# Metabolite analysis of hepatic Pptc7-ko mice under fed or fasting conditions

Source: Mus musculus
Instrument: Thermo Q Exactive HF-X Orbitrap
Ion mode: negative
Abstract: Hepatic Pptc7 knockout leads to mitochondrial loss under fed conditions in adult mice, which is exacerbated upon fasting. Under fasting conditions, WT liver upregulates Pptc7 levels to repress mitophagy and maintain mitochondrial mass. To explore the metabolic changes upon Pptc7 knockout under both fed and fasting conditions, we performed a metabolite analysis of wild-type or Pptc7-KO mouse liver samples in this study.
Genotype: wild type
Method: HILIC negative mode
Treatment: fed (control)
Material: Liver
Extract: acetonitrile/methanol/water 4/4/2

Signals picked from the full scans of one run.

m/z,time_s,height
551.7686,1048,1.9e6
293.9449,1049,2.1e6
76.9689,1049,9.6e5
154.9645,1050,7.4e5
172.9142,1050,5.7e5
470.8847,1050,8.6e5
155.0360,1051,7.7e5
136.9349,1051,4.9e5
120.0373,1055,8.0e5
136.9902,1056,2.6e6
101.0234,1056,1.6e6
156.0042,1057,3.8e6
75.0077,1057,5.9e5
232.6935,1057,5.0e5
154.9664,1059,7.8e5
101.0233,1060,1.8e6
196.9018,1060,5.3e5
136.9348,1060,5.2e5
96.9765,1061,7.2e5
101.0234,1062,1.6e6
84.9501,1062,1.3e6
140.9852,1062,1.1e6
155.1247,1062,1.2e6
173.1035,1062,9.1e5
120.0373,1062,9.1e5
141.1235,1062,5.8e5
233.1535,1062,5.6e5
172.9968,1064,5.6e5
155.0369,1065,7.9e5
172.9997,1065,6.2e5
172.9137,1066,4.9e5
136.9902,1067,2.5e6
140.9853,1067,1.2e6
370.9223,1067,1.2e6
95.9791,1068,1.2e6
173.1027,1068,6.2e5
172.8094,1068,1.1e6
101.0234,1069,2.0e6
88.0393,1070,1.4e6
140.9852,1071,1.0e6
84.9501,1077,1.4e6
233.9777,1079,2.5e6
310.9560,1079,2.2e6
155.1246,1079,1.1e6
76.9689,1079,1.0e6
130.9563,1079,9.0e5
173.1030,1079,8.3e5
214.9679,1079,8.3e5
433.8312,1079,6.3e5
154.8753,1081,1.4e6
172.8092,1081,1.0e6
140.9073,1081,6.7e5
155.1283,1081,5.9e5
232.6935,1081,5.4e5
88.0393,1082,1.1e6
88.9870,1082,9.8e5
141.1232,1082,5.0e5
154.9648,1082,8.1e5
159.1130,1085,6.9e5
690.7108,1085,4.9e5
120.0373,1087,9.2e5
173.0002,1088,5.4e5
88.9870,1091,9.3e5
90.0267,1092,4.7e5
136.9349,1092,5.0e5
115.0390,1093,5.0e5
88.0393,1094,1.3e6
154.9676,1097,5.0e5
136.9902,1097,2.3e6
155.0381,1101,4.8e5
76.9689,1103,9.1e5
116.0244,1103,1.1e6
136.9349,1103,4.9e5
91.0291,1105,1.1e6
155.1282,1105,5.5e5
88.0394,1105,1.3e6
140.9853,1105,1.2e6
120.0374,1107,8.9e5
173.1027,1107,8.3e5
154.8758,1107,2.2e6
172.8097,1107,1.6e6
155.1243,1107,1.2e6
140.9074,1107,1.1e6
155.1282,1107,8.4e5
232.6939,1107,7.4e5
173.1071,1107,5.7e5
141.1232,1107,5.6e5
154.9677,1107,4.8e5
88.0393,1109,1.7e6
124.0064,1109,5.3e5
101.0234,1111,2.0e6
134.0463,1111,9.3e5
140.9853,1111,1.2e6
88.0394,1113,1.4e6
140.9853,1114,1.2e6
136.9903,1116,2.3e6
154.8758,1116,1.8e6
84.9502,1116,1.4e6
140.9074,1116,9.5e5
155.1283,1116,6.9e5
232.6942,1116,6.7e5
173.1072,1116,5.0e5
136.9349,1117,4.8e5
173.1070,1119,5.1e5
84.9501,1120,1.2e6
88.9870,1120,1.1e6
155.0353,1120,8.2e5
95.9792,1121,1.3e6
155.1280,1122,6.5e5
76.9689,1123,7.6e5
140.9853,1124,1.2e6
154.9652,1124,8.2e5
172.9151,1124,6.0e5
129.0547,1124,5.1e5
154.8757,1125,1.7e6
172.8096,1125,1.2e6
155.1243,1125,9.0e5
140.9073,1125,8.4e5
232.6938,1125,6.5e5
76.9689,1127,9.2e5
155.0377,1128,7.3e5
173.0004,1128,5.1e5
76.9689,1130,9.0e5
88.0394,1132,1.5e6
140.9853,1132,1.2e6
134.0462,1132,8.3e5
88.9870,1133,1.1e6
84.9501,1136,1.2e6
76.9689,1136,9.4e5
155.0356,1136,7.8e5
172.9979,1136,5.7e5
154.8758,1137,1.1e6
91.0291,1137,1.0e6
140.9075,1137,6.3e5
140.9853,1140,1.3e6
154.9657,1140,8.0e5
155.1278,1140,6.0e5
155.0379,1143,6.6e5
173.0008,1143,4.8e5
154.8997,1143,4.7e5
88.9870,1144,1.1e6
154.8759,1146,1.6e6
120.0373,1147,8.6e5
101.0234,1148,1.7e6
155.0378,1150,5.8e5
154.9667,1151,7.2e5
172.8099,1152,1.2e6
155.1241,1152,1.0e6
140.9075,1152,9.0e5
173.1024,1152,6.8e5
155.1280,1152,6.8e5
232.6943,1152,6.6e5
141.1230,1152,4.9e5
136.9902,1153,2.3e6
140.9853,1153,1.3e6
84.9501,1156,1.3e6
172.9176,1157,4.8e5
88.0394,1158,1.4e6
120.0373,1159,7.5e5
156.9432,1162,7.3e5
88.9870,1163,1.3e6
172.8099,1163,1.3e6
155.1279,1163,8.3e5
232.6942,1163,6.5e5
173.1070,1163,6.3e5
254.9607,1163,3.2e6
157.0050,1163,2.2e6
140.9853,1164,1.3e6
154.9651,1164,8.1e5
172.9151,1164,5.5e5
121.0284,1164,4.7e5
76.9689,1170,8.6e5
120.0373,1172,8.9e5
201.0249,1175,2.2e6
154.8757,1176,2.0e6
95.9791,1176,1.3e6
155.1242,1176,1.2e6
140.9073,1176,1.1e6
173.1026,1176,8.2e5
155.1280,1176,6.2e5
141.1231,1176,6.1e5
120.0373,1177,9.1e5
101.0234,1178,2.2e6
155.0374,1179,6.6e5
101.0234,1180,1.9e6
76.9689,1180,9.2e5
155.1240,1182,1.0e6
141.1229,1182,5.4e5
140.9076,1182,8.3e5
154.9671,1182,6.7e5
127.0003,1184,8.7e5
119.9460,1184,4.7e5
154.9646,1186,7.8e5
95.9791,1188,1.3e6
88.9870,1188,1.2e6
173.1021,1188,6.0e5
141.1227,1188,4.8e5
120.0373,1193,8.6e5
154.9649,1195,7.7e5
172.9143,1195,5.1e5
